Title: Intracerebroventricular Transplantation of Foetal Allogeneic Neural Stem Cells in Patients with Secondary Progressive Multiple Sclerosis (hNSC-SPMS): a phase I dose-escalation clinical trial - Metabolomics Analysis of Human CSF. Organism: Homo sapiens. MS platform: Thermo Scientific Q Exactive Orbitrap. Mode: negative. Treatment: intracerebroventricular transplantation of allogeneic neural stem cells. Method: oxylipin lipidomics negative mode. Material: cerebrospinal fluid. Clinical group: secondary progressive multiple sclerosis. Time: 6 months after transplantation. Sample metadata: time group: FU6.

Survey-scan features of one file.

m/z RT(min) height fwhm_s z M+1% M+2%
428.961 0.59 2.0e5 3 - - -
396.891 0.59 1.8e5 2 - - -
322.914 0.59 1.0e5 2 - - -
598.853 0.59 1.0e5 2 - - -
462.878 0.59 9.6e4 2 - - -
433.875 0.59 9.3e4 2 - - -
666.841 0.59 8.7e4 2 - - -
296.958 0.59 7.9e4 2 - - -
358.959 0.59 7.7e4 2 - - -
734.828 0.59 7.2e4 2 - - -
465.876 0.59 6.8e4 2 - - -
142.995 0.59 6.7e4 2 - - -
533.864 0.59 6.6e4 2 - - -
637.836 0.59 6.5e4 2 - - -
601.851 0.59 6.3e4 2 - - -
313.948 0.59 5.8e4 1 - - -
129.974 0.59 5.7e4 2 - - -
532.866 0.59 5.5e4 2 - - -
372.935 0.59 5.4e4 2 - - -
603.909 0.59 5.4e4 1 - - -
155.990 0.59 5.0e4 2 - - -
154.995 0.59 5.0e4 2 - - -
371.901 0.59 4.9e4 1 - - -
736.828 0.59 4.1e4 1 - - -
496.950 0.60 2.3e5 2 - - -
564.937 0.60 2.0e5 2 - - -
768.899 0.60 1.6e5 2 - - -
157.051 0.60 1.4e5 18 - - -
196.971 0.60 8.3e4 2 - - -
530.866 0.60 7.6e4 2 - - -
526.865 0.60 6.9e4 2 - - -
288.953 0.60 5.8e4 2 - - -
669.839 0.60 5.7e4 2 - - -
423.946 0.60 5.6e4 1 - - -
668.841 0.60 5.5e4 2 - - -
355.959 0.60 5.3e4 2 - - -
398.886 0.60 5.1e4 2 - - -
559.921 0.60 4.3e4 2 - - -
731.177 0.60 4.1e4 2 - - -
426.945 0.60 3.9e4 1 - - -
374.990 0.60 2.9e5 2 - - -
781.863 0.60 2.7e5 2 - - -
793.362 0.60 2.1e5 1 - - -
646.940 0.60 1.8e5 2 - - -
700.912 0.60 1.7e5 2 - - -
747.869 0.60 1.6e5 2 - - -
304.948 0.60 1.2e5 2 - - -
714.927 0.60 1.2e5 2 - - -
782.914 0.60 1.2e5 2 - - -
314.932 0.60 1.1e5 2 - - -
485.035 0.60 1.1e5 2 - - -
725.374 0.60 9.9e4 1 - - -
621.010 0.60 9.4e4 2 - - -
349.061 0.60 9.3e4 2 - - -
713.876 0.60 8.1e4 1 - - -
756.985 0.60 7.5e4 1 - - -
508.910 0.60 7.5e4 2 - - -
662.841 0.60 6.8e4 2 - - -
600.854 0.60 6.4e4 2 - - -
730.829 0.60 6.3e4 1 - - -
287.971 0.60 6.0e4 3 - - -
464.878 0.60 5.9e4 2 - - -
229.966 0.60 5.7e4 1 - - -
246.945 0.60 5.2e4 2 - - -
658.157 0.60 5.1e4 1 - - -
594.854 0.60 4.9e4 2 - - -
198.078 0.60 4.3e4 17 - - -
103.014 0.60 4.1e4 2 - - -
378.918 0.61 2.5e5 3 - - -
690.880 0.61 2.1e5 1 - - -
632.925 0.61 2.1e5 2 - - -
650.867 0.61 1.9e5 2 - - -
582.880 0.61 1.9e5 2 - - -
718.854 0.61 1.8e5 2 - - -
400.909 0.61 1.7e5 1 - - -
786.841 0.61 1.5e5 2 - - -
213.085 0.61 1.4e5 2 - - -
553.023 0.61 1.1e5 2 - - -
782.364 0.61 1.1e5 1 - - -
688.998 0.61 9.8e4 2 - - -
583.138 0.61 8.9e4 3 - - -
224.031 0.61 8.9e4 5 - - -
417.048 0.61 8.5e4 2 - - -
491.934 0.61 6.2e4 2 - - -
789.851 0.61 5.9e4 1 - - -
365.941 0.61 5.6e4 2 - - -
264.934 0.61 4.4e4 1 - - -
131.081 0.61 4.3e4 3 - - -
254.917 0.61 2.8e5 3 - - -
624.862 0.61 2.2e5 1 - - -
310.931 0.61 1.9e5 3 - - -
242.943 0.61 1.8e5 4 - - -
322.904 0.61 1.7e5 2 - - -
390.891 0.61 1.1e5 3 - - -
186.929 0.62 2.8e5 2 - - -
420.899 0.62 2.3e5 2 - - -
726.652 0.63 2.8e5 1 - - -
244.888 0.63 2.6e5 2 - - -
350.945 0.63 1.5e5 2 - - -
660.662 0.63 3.0e5 2 - - -
